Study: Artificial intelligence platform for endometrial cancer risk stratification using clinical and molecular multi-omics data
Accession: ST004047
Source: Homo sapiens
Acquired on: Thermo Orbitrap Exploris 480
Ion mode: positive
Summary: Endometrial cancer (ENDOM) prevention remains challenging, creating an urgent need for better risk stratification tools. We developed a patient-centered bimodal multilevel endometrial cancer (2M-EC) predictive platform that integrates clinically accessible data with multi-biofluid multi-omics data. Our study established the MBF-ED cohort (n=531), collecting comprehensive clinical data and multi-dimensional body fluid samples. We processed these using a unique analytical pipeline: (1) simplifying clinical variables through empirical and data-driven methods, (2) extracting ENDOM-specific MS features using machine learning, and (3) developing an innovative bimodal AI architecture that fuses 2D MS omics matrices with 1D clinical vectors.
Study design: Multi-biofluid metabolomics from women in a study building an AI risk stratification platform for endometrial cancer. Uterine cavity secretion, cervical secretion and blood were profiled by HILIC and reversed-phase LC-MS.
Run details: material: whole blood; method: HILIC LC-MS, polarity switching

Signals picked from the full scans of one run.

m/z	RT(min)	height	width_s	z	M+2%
261.088	5.38	3.0e6	5	1	-
180.049	5.38	2.0e6	8	-	-
795.058	5.38	1.6e6	6	1	32
173.092	5.38	1.5e6	5	-	-
148.004	5.38	1.3e6	14	-	-
172.072	5.38	9.6e5	5	-	-
208.060	5.38	8.4e5	5	-	-
110.071	5.38	8.3e5	4	-	-
226.069	5.38	8.3e5	5	-	-
817.040	5.38	6.8e5	5	-	-
136.062	5.38	6.5e5	26	-	-
204.063	5.38	6.3e5	6	-	-
351.178	5.38	6.0e5	9	-	-
307.065	5.39	1.4e6	4	-	-
202.082	5.39	1.2e6	5	-	-
219.027	5.39	9.4e5	7	-	-
244.079	5.39	8.9e5	8	-	-
323.039	5.39	8.4e5	5	-	-
162.076	5.39	7.7e5	7	-	-
200.035	5.39	7.0e5	6	-	-
145.097	5.39	5.5e5	7	-	-
359.124	5.39	5.5e5	13	-	-
347.192	5.39	4.6e5	5	-	-
843.869	5.40	1.9e6	7	1	-
859.843	5.40	1.5e6	7	-	-
263.074	5.40	1.5e6	9	-	-
254.112	5.40	1.2e6	9	-	-
200.122	5.40	1.1e6	7	-	-
255.095	5.40	7.1e5	6	-	-
648.336	5.40	6.7e5	3	-	-
391.101	5.40	5.8e5	7	-	-
323.100	5.40	4.7e5	5	-	-
199.069	5.41	1.4e6	5	-	-
228.134	5.41	5.3e5	6	-	-
332.110	5.42	3.8e6	5	1	-
239.114	5.42	1.9e6	5	1	-
196.094	5.42	1.5e6	5	-	-
244.112	5.42	1.1e6	6	-	-
218.093	5.42	9.5e5	14	-	-
100.076	5.42	9.2e5	7	-	-
174.113	5.42	8.4e5	7	-	-
276.127	5.42	8.3e5	4	-	-
232.129	5.42	8.0e5	4	-	-
272.147	5.42	7.0e5	5	-	-
128.107	5.42	6.1e5	9	-	-
230.152	5.42	5.5e5	5	-	-
369.174	5.42	4.7e5	5	-	-
276.144	5.43	5.1e6	6	1	-
157.061	5.43	3.1e6	7	1	-
87.055	5.43	2.8e6	5	-	-
227.043	5.43	2.2e6	5	-	-
85.028	5.43	2.1e6	3	-	-
277.097	5.43	2.1e6	4	-	-
86.097	5.43	1.8e6	7	-	-
243.095	5.43	1.1e6	4	-	-
111.055	5.43	1.0e6	8	-	-
258.134	5.43	1.0e6	6	-	-
162.112	5.43	9.5e5	7	-	-
164.092	5.43	7.4e5	6	-	-
186.112	5.43	7.4e5	9	-	-
230.139	5.43	7.1e5	6	-	-
227.064	5.43	5.8e5	6	-	-
954.468	5.43	5.5e5	3	-	-
98.071	5.43	5.2e5	8	-	-
245.150	5.43	5.2e5	5	-	-
617.180	5.43	5.0e5	17	-	-
101.071	5.43	4.9e5	4	-	-
189.087	5.43	4.8e5	4	-	-
142.061	5.43	4.8e5	5	-	-
84.044	5.44	2.1e6	5	-	-
130.050	5.44	2.0e6	5	-	-
255.146	5.44	1.6e6	5	-	-
180.027	5.44	1.5e6	4	-	-
245.125	5.44	9.0e5	5	-	-
188.103	5.44	7.5e5	3	-	-
191.103	5.44	7.0e5	4	-	-
198.051	5.44	6.5e5	5	-	-
517.986	5.44	5.5e5	3	-	-
144.065	5.44	5.3e5	7	-	-
227.114	5.44	5.3e5	3	-	-
326.207	5.44	5.2e5	11	-	-
152.032	5.44	5.2e5	3	-	-
84.081	5.45	5.0e6	5	-	-
198.087	5.45	4.9e6	5	-	-
279.084	5.45	3.3e6	3	-	-
617.260	5.45	1.7e6	5	1	-
169.058	5.45	1.6e6	4	-	-
305.018	5.45	1.6e6	7	-	-
639.242	5.45	1.3e6	3	-	-
175.071	5.45	9.7e5	4	-	-
262.202	5.45	8.4e5	5	-	-
158.045	5.45	8.1e5	4	-	-
327.000	5.45	7.7e5	6	-	-
151.048	5.45	7.4e5	3	-	-
98.097	5.45	6.3e5	5	-	-
463.979	5.45	6.1e5	12	-	-
299.078	5.45	6.0e5	6	-	-
142.086	5.45	5.8e5	7	-	-
147.076	5.45	5.4e5	5	-	-
261.028	5.45	5.4e5	3	-	-
169.986	5.46	2.0e6	15	-	-
174.033	5.46	1.2e6	7	-	-
349.008	5.46	9.5e5	5	-	-
239.092	5.46	8.2e5	4	-	-
281.107	5.46	7.9e5	8	-	-
185.960	5.46	5.8e5	9	-	-
72.044	5.46	5.5e5	27	-	-
610.976	5.46	5.4e5	3	-	-
159.113	5.46	5.0e5	5	-	-
156.077	5.47	5.6e6	7	1	-
110.071	5.47	3.2e6	7	-	-
480.213	5.47	9.3e5	4	-	-
102.091	5.47	8.0e5	5	-	-
215.025	5.47	7.1e5	5	-	-
205.114	5.47	6.6e5	7	-	-
144.102	5.49	5.1e6	8	1	-
205.120	5.49	4.8e6	7	-	-
100.112	5.49	7.4e5	6	-	-
262.165	5.50	3.9e6	7	-	-
206.054	5.50	3.0e6	6	-	-
316.982	5.50	8.8e5	11	-	-
219.036	5.50	6.6e5	7	-	-
226.105	5.50	6.5e5	5	-	-
160.048	5.50	4.7e5	5	-	-
332.956	5.51	4.7e5	8	-	-
407.239	5.52	5.8e6	5	1	-
117.068	5.52	8.1e5	9	-	-
623.248	5.52	7.6e5	3	-	-
204.080	5.52	5.2e5	6	-	-
116.076	5.53	1.1e6	9	-	-
222.028	5.53	1.0e6	5	-	-
204.147	5.53	9.2e5	9	-	-
160.034	5.53	5.2e5	6	-	-
601.265	5.54	2.8e6	5	1	-
277.090	5.54	8.8e5	6	-	-
226.080	5.55	4.0e6	3	-	-
242.054	5.55	1.6e6	3	-	-
240.096	5.55	1.3e6	4	-	-
117.077	5.55	9.1e5	3	-	-
263.169	5.55	4.8e5	9	-	-
247.093	5.56	3.0e6	3	-	-
176.128	5.56	1.4e6	11	-	-
71.062	5.56	4.7e5	3	-	-
106.086	5.58	2.5e6	3	-	-
184.133	5.58	1.1e6	7	-	-
182.056	5.58	8.4e5	5	-	-
158.092	5.58	5.8e5	7	-	-
128.071	5.60	1.5e6	7	-	-
488.319	5.60	1.1e6	7	-	-
213.098	5.60	1.1e6	5	-	-
200.128	5.60	5.4e5	10	-	-
138.055	5.60	5.0e5	4	-	-
71.069	5.61	3.8e6	5	-	-
160.097	5.62	1.2e6	6	-	-
174.124	5.62	7.0e5	7	-	-
225.098	5.62	6.6e5	5	-	-
159.076	5.62	6.2e5	9	-	-
188.128	5.63	3.0e6	8	1	-
212.999	5.63	1.8e6	9	-	-
88.076	5.63	1.6e6	3	-	-
175.108	5.63	1.4e6	7	-	-
312.111	5.63	1.2e6	5	-	-
158.081	5.63	8.8e5	7	-	-
202.082	5.63	8.6e5	5	-	-
294.101	5.63	5.1e5	5	-	-
95.060	5.64	1.6e6	3	-	-
403.009	5.64	1.1e6	9	1	-
334.093	5.65	8.1e5	5	-	-
226.119	5.65	7.8e5	11	-	-
418.984	5.65	6.6e5	9	-	-
496.339	5.66	3.7e6	3	1	-
186.112	5.66	1.9e6	8	1	-
304.300	5.66	1.8e6	5	-	-
520.339	5.66	1.3e6	3	-	-
315.134	5.66	7.1e5	9	-	-
524.371	5.66	6.5e5	12	-	-
522.355	5.66	6.4e5	3	-	-
465.189	5.67	5.2e5	5	1	-
83.060	5.68	2.2e6	3	-	-
88.076	5.68	1.9e6	9	-	-
137.071	5.70	3.7e6	15	-	-
174.113	5.70	2.8e6	8	-	-
204.117	5.70	2.2e6	3	-	-
97.076	5.70	1.4e6	8	-	-
125.084	5.70	1.2e6	3	-	-
82.053	5.70	7.7e5	7	-	-
173.092	5.70	6.2e5	7	-	-
282.120	5.70	6.1e5	13	-	-
72.081	5.71	5.8e6	6	-	-
144.102	5.71	4.6e6	9	1	-
109.063	5.71	1.6e6	7	-	-
107.060	5.71	1.6e6	6	-	-
220.118	5.71	5.2e5	10	-	-
85.076	5.71	4.6e5	13	-	-
110.071	5.72	2.4e6	8	1	-
307.080	5.72	1.4e6	5	1	-
148.097	5.72	7.6e5	16	-	-
242.054	5.72	6.1e5	5	-	-
80.050	5.72	5.5e5	11	-	-
74.097	5.72	4.9e5	16	-	-
156.077	5.73	5.5e6	7	1	-
302.121	5.73	2.3e6	5	1	-
291.107	5.73	1.8e6	5	1	-
266.056	5.73	8.3e5	6	-	-
390.166	5.73	5.7e5	4	-	-
277.090	5.74	4.8e6	5	1	8
83.060	5.74	3.0e6	5	1	-
280.139	5.74	2.8e6	6	1	-
318.095	5.74	8.8e5	5	-	-
175.119	5.74	6.5e5	9	-	-
695.882	5.74	6.4e5	5	2	-
216.123	5.74	5.6e5	10	-	-
129.066	5.75	3.7e6	6	1	-
262.129	5.75	1.8e6	7	1	-
362.151	5.75	9.6e5	14	1	-
366.116	5.75	8.7e5	3	-	-
111.055	5.75	7.4e5	13	-	-
414.300	5.75	7.3e5	5	-	-
204.134	5.75	5.6e5	5	-	-
457.168	5.76	5.5e6	3	1	8
104.071	5.76	3.5e6	6	1	-
246.091	5.76	8.9e5	3	-	-
215.139	5.76	7.7e5	13	1	-
519.223	5.76	7.6e5	4	1	-
382.090	5.76	6.9e5	3	-	-
120.102	5.76	5.3e5	15	-	-
245.083	5.76	4.9e5	3	-	-
186.106	5.77	5.3e6	5	1	5
479.150	5.77	3.9e6	3	1	-
252.078	5.77	3.8e6	3	1	-
293.064	5.77	3.8e6	6	1	5
184.090	5.77	1.3e6	10	-	-
119.090	5.77	1.1e6	12	-	-
344.134	5.77	9.9e5	5	1	-
157.097	5.77	7.9e5	5	-	-
171.149	5.77	4.9e5	24	-	-
287.244	5.77	4.5e5	19	-	-
98.071	5.78	2.1e6	8	-	-
253.109	5.78	1.3e6	9	2	-
169.134	5.78	1.1e6	15	-	-
224.062	5.78	6.5e5	3	-	-
229.088	5.78	5.6e5	4	-	-
408.056	5.78	5.2e5	3	-	-
436.051	5.78	5.2e5	3	-	-
375.098	5.78	4.8e5	4	-	-
208.170	5.79	1.7e6	18	1	-
254.108	5.79	8.9e5	7	2	-
148.043	5.81	2.0e6	6	1	-
147.022	5.81	5.6e5	6	-	-
306.008	5.81	5.0e5	5	-	-
200.068	5.82	4.9e5	5	-	-
236.149	5.83	6.4e5	3	-	-
274.105	5.83	5.7e5	3	-	-
151.144	5.84	4.1e6	6	1	-
181.037	5.84	1.9e6	8	1	9
214.130	5.84	1.6e6	4	1	-
96.928	5.84	9.6e5	3	-	-
71.060	5.86	3.3e6	5	-	-
245.107	5.86	1.0e6	9	1	-
298.814	5.86	5.2e5	7	-	-
436.726	5.88	5.5e5	7	-	-
176.865	5.88	5.1e5	5	-	-
160.901	5.90	2.3e6	11	-	-
730.521	5.90	6.1e5	6	-	-
648.577	5.90	5.3e5	7	-	-
114.032	5.91	1.5e6	5	-	-
510.664	5.91	1.1e6	7	-	-
505.210	5.91	7.2e5	14	1	63
452.699	5.92	4.7e6	8	-	-
454.698	5.92	2.6e6	9	1	21
590.612	5.92	2.3e6	7	1	83
508.666	5.92	2.0e6	8	-	-
608.641	5.92	1.0e6	8	-	-
443.858	5.92	6.4e5	5	-	-
201.933	5.92	6.3e5	6	-	-
746.554	5.92	5.0e5	7	-	-
370.754	5.93	5.1e6	9	-	-
372.752	5.93	2.0e6	9	-	-
405.902	5.93	1.5e6	5	-	-
367.946	5.93	1.2e6	4	-	-
646.578	5.93	6.5e5	7	-	-
728.524	5.93	6.0e5	7	1	-
396.790	5.93	5.1e5	11	-	-
606.643	5.94	1.7e6	8	-	-
261.945	5.94	1.4e6	4	-	-
191.982	5.94	1.0e6	10	-	-
550.676	5.95	3.1e6	8	-	-
552.675	5.95	1.5e6	10	-	-
688.588	5.95	1.1e6	7	1	94
321.018	5.95	8.3e5	4	-	-
744.555	5.95	5.2e5	7	-	-
468.731	5.96	3.0e6	9	-	-
227.950	5.96	2.9e6	5	-	-
316.785	5.96	2.8e6	10	-	-
470.729	5.96	1.7e6	8	-	-
704.620	5.96	1.1e6	7	-	-
786.565	5.96	9.9e5	8	-	-
788.564	5.96	9.4e5	7	-	-
802.596	5.96	9.4e5	8	-	-
570.705	5.96	7.6e5	8	-	-
318.783	5.96	6.2e5	7	-	-
652.651	5.96	5.4e5	5	-	-
306.008	5.96	5.3e5	5	-	-
571.643	5.96	4.8e5	4	-	-
566.708	5.97	3.7e6	9	-	-
886.540	5.97	1.1e6	5	-	-
706.619	5.97	1.0e6	8	-	-
179.982	5.97	5.9e5	9	-	-
620.631	5.97	5.8e5	3	-	-
416.761	5.97	5.8e5	15	-	-
267.111	5.97	5.8e5	11	-	-
816.583	5.97	5.1e5	5	-	-
669.620	5.97	4.8e5	6	-	-
668.682	5.97	4.7e5	7	-	-
510.741	5.98	5.1e6	12	1	52
156.042	5.98	2.8e6	13	-	-
648.654	5.98	2.5e6	9	1	83
796.618	5.98	1.1e6	5	-	-
325.926	5.98	1.0e6	5	-	-
884.543	5.98	9.7e5	7	1	-
982.520	5.98	8.4e5	5	-	-
945.579	5.98	7.9e5	21	-	-
804.597	5.98	7.6e5	10	-	-
817.583	5.98	7.2e5	4	1	-
514.738	5.98	6.7e5	10	-	-
767.597	5.98	5.9e5	5	-	-
697.642	5.98	5.6e5	5	-	-
551.677	5.98	5.3e5	3	-	-
1000.554	5.98	4.9e5	9	-	-
986.509	5.98	4.8e5	5	-	-
746.630	6.00	3.2e6	7	1	80
568.706	6.00	2.4e6	9	-	-
664.685	6.00	2.3e6	8	-	-
797.616	6.00	1.1e6	5	1	-
895.591	6.00	1.1e6	5	-	-
534.295	6.00	1.0e6	8	1	-
718.608	6.00	9.9e5	3	-	-
1082.493	6.00	8.6e5	5	-	-
698.639	6.00	8.1e5	8	-	-
677.675	6.00	7.1e5	3	-	-
915.558	6.00	7.1e5	5	1	-
865.575	6.00	5.9e5	5	1	-
768.594	6.00	4.7e5	5	-	-
844.608	6.01	2.6e6	7	1	98
946.578	6.01	1.4e6	7	-	-
727.662	6.01	1.4e6	6	-	-
678.673	6.01	1.0e6	5	-	-
848.603	6.01	8.2e5	7	-	-
902.571	6.01	7.1e5	7	-	-
629.684	6.01	6.9e5	6	1	-
658.705	6.01	6.9e5	7	-	-
964.546	6.01	5.9e5	3	-	-
330.819	6.02	5.0e6	26	-	-
428.796	6.02	3.9e6	11	-	-
942.585	6.02	2.1e6	7	1	103
430.794	6.02	1.9e6	23	-	-
1040.560	6.02	1.8e6	6	1	-
860.639	6.02	1.7e6	7	-	-
612.715	6.02	1.4e6	22	-	-
807.672	6.02	1.4e6	19	-	-
894.595	6.02	1.2e6	5	-	-
728.659	6.02	1.1e6	6	-	-
710.693	6.02	1.1e6	19	-	-
316.920	6.02	1.1e6	23	-	-
766.659	6.02	9.8e5	9	-	-
958.616	6.02	9.5e5	11	-	-
900.574	6.02	8.4e5	7	-	-
588.811	6.02	8.2e5	9	-	-
984.517	6.02	7.7e5	7	-	-
757.184	6.02	7.5e5	6	-	-
750.626	6.02	7.2e5	7	-	-
1138.538	6.02	7.1e5	15	1	-
998.551	6.02	7.0e5	7	-	-
864.634	6.02	6.0e5	11	-	-
530.769	6.02	5.9e5	11	-	-
864.576	6.02	4.8e5	5	-	-
432.793	6.02	4.6e5	5	-	-
526.773	6.03	4.9e6	22	-	-
180.872	6.03	4.7e6	28	-	-
762.661	6.03	2.9e6	11	1	90
1098.603	6.03	2.8e6	7	1	-
1042.559	6.03	2.4e6	7	1	45
808.671	6.03	2.2e6	15	-	-
825.639	6.03	2.2e6	5	1	44
178.879	6.03	2.0e6	25	-	-
875.626	6.03	1.9e6	7	1	-
332.817	6.03	1.7e6	25	-	-
874.628	6.03	1.5e6	9	-	-
736.716	6.03	1.5e6	10	-	-
1004.622	6.03	1.5e6	10	1	-
755.683	6.03	1.5e6	5	-	-
824.640	6.03	1.1e6	7	-	-
218.943	6.03	1.1e6	23	-	-
220.902	6.03	1.1e6	9	-	-
862.637	6.03	1.1e6	21	-	-
993.569	6.03	1.0e6	7	1	-
274.853	6.03	1.0e6	9	-	-
904.150	6.03	9.7e5	13	1	-
628.747	6.03	9.7e5	6	-	-
729.659	6.03	9.6e5	6	-	-
